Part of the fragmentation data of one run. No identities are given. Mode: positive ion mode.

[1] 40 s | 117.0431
Major: 75.029

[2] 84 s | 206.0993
Major: 118.063; 146.056; 159.091; 188.069 | Minor: 117.072; 119.067; 128.986; 132.079; 137.035; 139.011; 142.067; 143.072; 144.076; 147.062; 170.060; 183.016; 185.014; 189.073

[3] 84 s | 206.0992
Major: 146.059; 188.071; 189.075 | Minor: 115.050; 118.066; 132.077; 133.083; 143.071; 144.046; 144.082; 147.059; 157.999; 159.093; 160.067; 165.970; 170.057

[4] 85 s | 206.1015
Major: 146.060; 188.070 | Minor: 118.068; 132.081; 143.074; 144.081; 159.094; 170.058; 189.073

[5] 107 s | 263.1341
Major: 261.128; 263.132 | Minor: 162.063; 204.058; 216.976; 231.026; 241.055; 242.932

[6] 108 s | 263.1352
Major: 261.131 | Minor: 116.073; 123.040; 150.016; 157.099; 162.941; 172.954; 174.837; 214.967; 220.055; 230.919; 241.023; 245.098; 261.082

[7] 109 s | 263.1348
Major: 261.130; 263.136 | Minor: 86.095; 117.071; 139.910; 153.066; 166.090; 198.990; 203.049; 221.069; 261.078

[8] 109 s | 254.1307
Major: 89.058; 103.038; 133.085; 207.122; 239.149 | Minor: 87.043; 103.078; 107.073; 119.072; 121.084; 131.070; 134.090; 147.060; 151.094; 163.095; 177.111; 195.126; 235.115

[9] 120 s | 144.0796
Major: 144.080 | Minor: 84.960; 98.057; 116.059; 126.057; 134.993

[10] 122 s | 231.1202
Major: 231.120 | Minor: 82.868; 86.092; 95.087; 98.976; 153.013; 184.083; 212.134; 216.044; 227.173

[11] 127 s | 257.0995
Major: 257.099 | Minor: 89.058; 122.062; 133.082; 151.099; 210.019; 238.052; 251.938; 252.941

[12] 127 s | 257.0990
Major: 239.150; 257.100 | Minor: 83.089; 124.042; 132.076; 133.086; 133.934; 158.117; 196.087; 197.100; 206.062; 228.998; 231.773; 234.264; 237.226; 239.123; 251.035

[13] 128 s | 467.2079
Major: 465.138; 467.210 | Minor: 151.035; 211.145; 224.005; 234.107; 237.984; 241.098; 285.161; 337.198; 400.876; 405.300; 407.092; 448.008; 449.109; 451.184; 461.382; 465.072

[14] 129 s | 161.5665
Major: 84.958; 114.993; 126.044; 137.012; 139.052; 143.070; 148.055 | Minor: 119.000; 139.977; 145.017

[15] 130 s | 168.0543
Major: 139.053; 168.054 | Minor: 114.970; 126.045; 132.980; 135.048; 137.010; 139.073; 147.038; 148.058; 151.031; 151.094; 154.061; 155.047; 162.008; 166.056

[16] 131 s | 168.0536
Major: 148.057; 168.054 | Minor: 82.987; 84.958; 107.003; 113.035; 117.959; 126.043; 133.013; 135.048; 139.049; 139.174; 139.981; 142.039; 144.960; 144.988; 149.007; 151.094

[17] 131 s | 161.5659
Major: 126.044; 139.052; 139.984; 144.993; 148.052 | Minor: 134.101; 135.048; 142.999; 147.996; 155.021

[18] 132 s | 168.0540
Major: 84.959; 139.053; 168.054 | Minor: 85.945; 102.970; 108.960; 117.041; 125.989; 126.041; 135.045; 140.948; 146.042; 151.096; 162.006; 163.010; 163.028

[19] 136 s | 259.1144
Major: 235.051; 259.115 | Minor: 86.094; 88.039; 132.107; 145.066; 161.049; 165.062; 170.081; 189.959; 205.201; 212.124; 225.069; 227.121; 236.944; 246.066; 253.061; 257.253

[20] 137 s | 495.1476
Major: 495.150 | Minor: 103.037; 131.081; 193.034; 217.089; 308.988; 309.131; 341.234; 346.133; 364.751; 375.203; 447.965; 450.986; 451.517; 457.045; 464.121; 478.178; 492.205

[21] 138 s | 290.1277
Major: 95.083; 116.069; 156.090; 157.091; 161.126; 172.077; 193.086; 200.989; 208.970; 222.950; 233.086; 239.146; 250.956; 267.076; 272.045; 274.107; 290.125

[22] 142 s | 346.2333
Major: 89.059; 133.085; 177.111; 327.201; 328.204 | Minor: 90.062; 134.088; 221.138; 239.148; 283.175; 329.206; 344.229

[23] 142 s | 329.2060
Major: 89.059; 133.085; 177.112; 327.200 | Minor: 90.064; 107.069; 134.088; 178.116; 195.124; 221.136; 222.139; 239.147; 265.162; 283.174; 284.183

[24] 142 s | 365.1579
Major: 363.162 | Minor: 305.157; 365.161

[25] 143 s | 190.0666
Major: 161.065; 190.066 | Minor: 80.942; 90.947; 104.030; 118.980; 126.040; 130.091; 134.972; 135.049; 153.131; 159.057; 161.032; 163.026; 165.977; 167.973; 177.047; 178.994

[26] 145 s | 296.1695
Major: 103.038; 131.068; 136.097; 147.066; 177.110; 191.090; 251.150; 279.146; 280.141 | Minor: 153.078; 163.035; 165.113; 231.189; 236.984; 249.142; 254.138; 269.132; 271.019

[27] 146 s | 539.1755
Major: 524.242; 539.178 | Minor: 140.064; 142.940; 171.063; 227.110; 236.984; 290.026; 318.305; 338.189; 349.058; 358.148; 368.058; 421.791; 446.093; 454.164; 503.094; 536.331

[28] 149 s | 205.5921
Major: 145.016; 161.067; 163.026; 183.078 | Minor: 114.025; 119.001; 135.042; 139.052; 142.999; 146.024; 150.027; 180.999; 181.035; 182.006; 184.075; 188.035; 189.042; 203.027

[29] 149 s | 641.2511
Major: 133.085; 371.226; 372.231 | Minor: 89.057; 134.090; 156.012; 177.111; 271.030; 272.036; 283.172; 373.230

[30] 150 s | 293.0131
Major: 293.016 | Minor: 86.097; 89.059; 123.117; 138.068; 179.079; 193.145; 199.099; 205.088; 215.027; 215.078; 229.141; 230.898; 234.116; 239.039; 263.169; 270.214; 275.095

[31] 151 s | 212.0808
Major: 161.065; 212.082 | Minor: 84.962; 89.059; 113.026; 136.077; 152.058; 153.087; 160.995; 168.054; 183.080; 185.078; 188.971; 189.054; 193.086; 193.145; 195.118; 207.058

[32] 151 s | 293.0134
Major: 293.016 | Minor: 125.055; 130.083; 145.069; 156.012; 170.075; 191.017; 194.138; 195.029; 215.055; 217.039; 229.098; 234.164; 244.011; 254.903; 259.257; 264.936; 273.001

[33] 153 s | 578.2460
Major: 481.265; 482.264 | Minor: 102.016; 193.103; 209.022; 211.032; 224.132; 324.066; 343.089; 433.032; 471.183; 477.323; 478.314; 481.225; 499.314; 503.074; 558.249; 561.211

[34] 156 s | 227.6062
Major: 161.063; 163.027; 181.035; 183.078; 189.039; 205.091; 207.052 | Minor: 126.043; 127.033; 139.053; 145.019; 148.054; 166.853; 174.069; 187.978; 197.224; 206.097; 225.061

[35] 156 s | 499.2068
Major: 233.071; 277.098; 453.201 | Minor: 161.070; 163.027; 189.042; 207.053; 221.064; 251.079; 265.016; 295.100; 330.053; 365.129; 409.177; 438.254; 453.136; 454.204; 497.222

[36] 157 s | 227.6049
Major: 126.045; 139.051; 145.015; 161.065; 163.027; 181.035; 183.078; 189.041; 205.090; 207.051 | Minor: 137.983; 151.026; 167.115; 182.068; 210.100; 224.058; 225.065; 226.006

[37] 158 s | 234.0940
Major: 161.070; 177.044; 183.079; 205.086; 234.092 | Minor: 146.041; 148.055; 168.050; 172.941; 181.037; 182.057; 188.959; 197.972; 198.970; 205.015; 205.037; 206.062; 217.897

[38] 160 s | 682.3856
Major: 133.085; 503.305; 569.309; 663.284; 682.391 | Minor: 89.060; 204.082; 377.054; 415.244; 504.301; 521.735; 526.126; 570.317; 572.996; 599.298; 664.284; 679.245; 680.238

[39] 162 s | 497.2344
Major: 495.240; 497.237 | Minor: 116.071; 133.084; 161.130; 177.051; 195.114; 247.077; 267.067; 268.959; 327.097; 333.087; 347.386; 350.072; 376.964; 486.408; 495.179; 495.663

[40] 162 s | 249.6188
Major: 161.065; 163.026; 183.078; 189.042; 205.090; 207.054; 227.104; 233.068 | Minor: 89.060; 139.054; 142.042; 145.019; 147.012; 208.057; 218.101; 219.083; 225.061; 231.056

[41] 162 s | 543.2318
Major: 251.082; 497.224 | Minor: 89.056; 133.084; 145.014; 189.043; 207.050; 225.062; 233.067; 277.093; 297.686; 304.114; 315.134; 321.126; 322.118; 498.225; 541.230; 543.239

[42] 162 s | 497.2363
Major: 495.241; 497.236 | Minor: 437.233; 438.246

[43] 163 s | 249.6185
Major: 161.066; 163.029; 183.078; 196.086; 205.089; 207.054; 227.104; 233.068 | Minor: 92.978; 139.051; 143.003; 174.071; 181.040; 189.042; 206.094; 218.099; 225.064; 226.786

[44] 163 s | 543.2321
Major: 233.071; 251.077; 277.095; 497.230; 498.227 | Minor: 128.106; 157.105; 207.058; 303.115; 321.129; 365.151; 453.205; 457.831; 481.267; 483.268; 485.485; 497.161; 499.229

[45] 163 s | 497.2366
Major: 495.241 | Minor: 437.237; 497.239

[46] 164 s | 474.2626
Major: 89.059; 133.085; 177.112; 459.280 | Minor: 87.044; 103.038; 221.137; 265.164; 309.191; 371.227; 415.254; 460.282

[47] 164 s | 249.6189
Major: 82.071; 90.064; 145.014; 161.065; 163.026; 181.040; 183.077; 189.044; 196.087; 205.090; 207.059; 225.061; 227.102; 232.934; 233.064 | Minor: 147.046; 174.070; 228.065

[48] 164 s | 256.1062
Major: 183.077; 203.074; 205.091; 256.106 | Minor: 126.045; 148.058; 161.064; 174.072; 183.058; 189.045; 194.996; 197.122; 206.094; 211.051; 211.183; 222.231; 226.094; 239.148

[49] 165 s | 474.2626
Major: 89.059; 133.085; 177.111; 459.280 | Minor: 87.043; 90.061; 103.038; 131.072; 221.137; 265.165; 327.201; 371.232; 415.251; 460.284; 474.263

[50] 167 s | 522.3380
Major: 89.059; 133.085; 177.112; 503.306; 504.309; 520.332 | Minor: 87.043; 131.070; 134.089; 221.138; 265.163; 309.192; 459.280; 505.311; 522.339

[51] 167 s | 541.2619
Major: 539.268; 541.260 | Minor: 139.068; 182.087; 223.895; 232.077; 254.921; 284.089; 285.023; 359.052; 386.031; 440.970; 451.196; 485.567; 507.494; 520.060; 522.454; 539.352

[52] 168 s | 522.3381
Major: 89.059; 133.085; 177.112; 503.306; 504.309; 520.333 | Minor: 87.043; 134.089; 221.137; 265.164; 309.190; 415.254; 459.278; 505.312; 522.338

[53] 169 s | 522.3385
Major: 89.059; 133.085; 177.112; 503.307; 504.309; 520.333 | Minor: 87.043; 131.068; 134.089; 221.138; 265.165; 309.191; 415.254; 459.280; 505.312; 522.338

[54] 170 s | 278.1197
Major: 205.092; 278.120 | Minor: 79.021; 84.074; 103.056; 147.035; 147.059; 153.075; 155.046; 159.061; 168.932; 174.073; 181.060; 225.091; 231.056; 235.086; 256.071; 273.057

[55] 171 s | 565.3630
Major: 89.059; 133.085; 177.112; 547.333; 548.335; 565.362 | Minor: 87.043; 134.089; 175.094; 221.138; 265.168; 309.195; 397.244; 503.305; 549.335

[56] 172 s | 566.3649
Major: 89.059; 133.085; 547.332; 548.336; 564.359 | Minor: 87.043; 177.112; 221.138; 265.163; 309.189; 549.339; 566.365

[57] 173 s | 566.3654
Major: 89.059; 133.085; 547.333; 548.336; 564.359 | Minor: 177.112; 221.138; 265.165; 309.190; 549.339; 566.365

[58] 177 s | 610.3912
Major: 89.059; 133.085; 591.359; 608.386 | Minor: 177.112; 221.138; 265.166; 592.362; 593.364; 610.391

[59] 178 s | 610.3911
Major: 89.059; 133.085; 591.359; 608.385 | Minor: 177.111; 221.137; 592.362; 593.363; 610.391

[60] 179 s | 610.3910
Major: 89.059; 133.085; 591.359; 608.385 | Minor: 177.112; 221.138; 592.362; 593.365; 610.391

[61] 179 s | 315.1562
Major: 293.144; 315.157 | Minor: 89.059; 133.089; 144.076; 145.020; 163.027; 177.111; 188.100; 189.045; 207.052; 210.129; 233.067; 251.078; 271.130; 277.096; 296.180; 296.683

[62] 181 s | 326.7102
Major: 80.054; 89.059; 102.067; 133.085; 155.100; 177.112; 199.125; 221.136; 318.195 | Minor: 124.081; 144.080; 146.093; 166.088; 186.119; 188.101; 243.152; 318.702; 325.157

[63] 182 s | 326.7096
Major: 89.059; 133.085; 155.099; 177.112; 221.135 | Minor: 80.054; 87.042; 90.064; 102.067; 107.069; 124.077; 144.078; 146.094; 166.090; 168.108; 199.125; 243.150; 318.198

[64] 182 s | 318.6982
Major: 80.054; 89.059; 102.067; 124.079; 133.085; 155.099; 177.112 | Minor: 87.043; 90.063; 107.069; 111.073; 134.087; 142.090; 146.095; 175.097; 199.125; 221.139; 265.160

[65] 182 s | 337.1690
Major: 89.059; 133.085; 144.075; 166.090; 337.170 | Minor: 177.110; 188.103; 189.042; 207.053; 221.138; 251.080; 277.094; 315.157; 315.659; 318.198; 318.699; 329.188; 329.693

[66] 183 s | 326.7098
Major: 89.058; 102.068; 124.079; 133.085; 155.099; 177.112; 199.125 | Minor: 87.043; 144.074; 146.095; 156.103; 166.089; 175.097; 178.114; 221.139; 243.153; 265.158; 318.194

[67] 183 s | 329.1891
Major: 89.059; 133.087; 166.092; 177.112; 221.137; 319.193 | Minor: 90.062; 102.068; 106.076; 125.085; 144.079; 199.092; 238.930; 249.129; 264.154; 302.038; 318.218; 327.183

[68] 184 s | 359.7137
Major: 89.059; 133.085; 144.077; 166.090; 177.112; 188.102; 210.116; 340.712; 351.203 | Minor: 87.045; 218.096; 221.136; 232.131; 277.094; 337.171; 340.211; 341.211; 351.702

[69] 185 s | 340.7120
Major: 80.054; 89.059; 102.066; 124.080; 133.085; 155.098; 177.112 | Minor: 87.043; 90.061; 111.073; 134.088; 142.089; 146.093; 164.103; 168.106; 178.116; 199.127; 221.138

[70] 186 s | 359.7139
Major: 89.059; 133.085; 144.077; 155.101; 166.089; 177.113; 188.102; 210.116; 340.710; 351.201 | Minor: 178.115; 189.043; 199.126; 221.138; 232.128; 251.079; 337.170; 340.206

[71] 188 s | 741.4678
Major: 89.059; 133.085; 177.111; 723.438; 741.466 | Minor: 87.042; 88.046; 90.062; 117.089; 131.072; 134.089; 175.096; 221.139; 265.163; 309.190; 441.275; 724.439; 725.440

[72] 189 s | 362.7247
Major: 89.058; 102.067; 124.080; 133.086; 155.099; 177.111 | Minor: 80.053; 87.043; 90.064; 107.068; 111.072; 131.073; 134.088; 146.093; 164.103; 199.126; 221.138; 243.153

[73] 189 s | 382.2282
Major: 89.059; 133.085; 144.077; 166.089; 177.111; 188.102; 210.117; 373.212 | Minor: 134.087; 207.056; 221.140; 222.144; 232.131; 254.144; 276.152; 362.722; 363.224; 373.714

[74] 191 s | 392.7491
Major: 89.059; 133.085; 155.099; 177.112; 199.125; 221.138; 384.235 | Minor: 80.053; 87.042; 102.067; 124.079; 131.069; 146.095; 243.151; 265.166; 309.189; 384.735; 391.195

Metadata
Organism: Homo sapiens
Mass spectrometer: maXis
Study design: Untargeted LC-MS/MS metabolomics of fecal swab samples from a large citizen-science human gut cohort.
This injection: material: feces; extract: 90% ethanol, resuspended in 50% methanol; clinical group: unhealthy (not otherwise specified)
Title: AmericanGut3K dataset
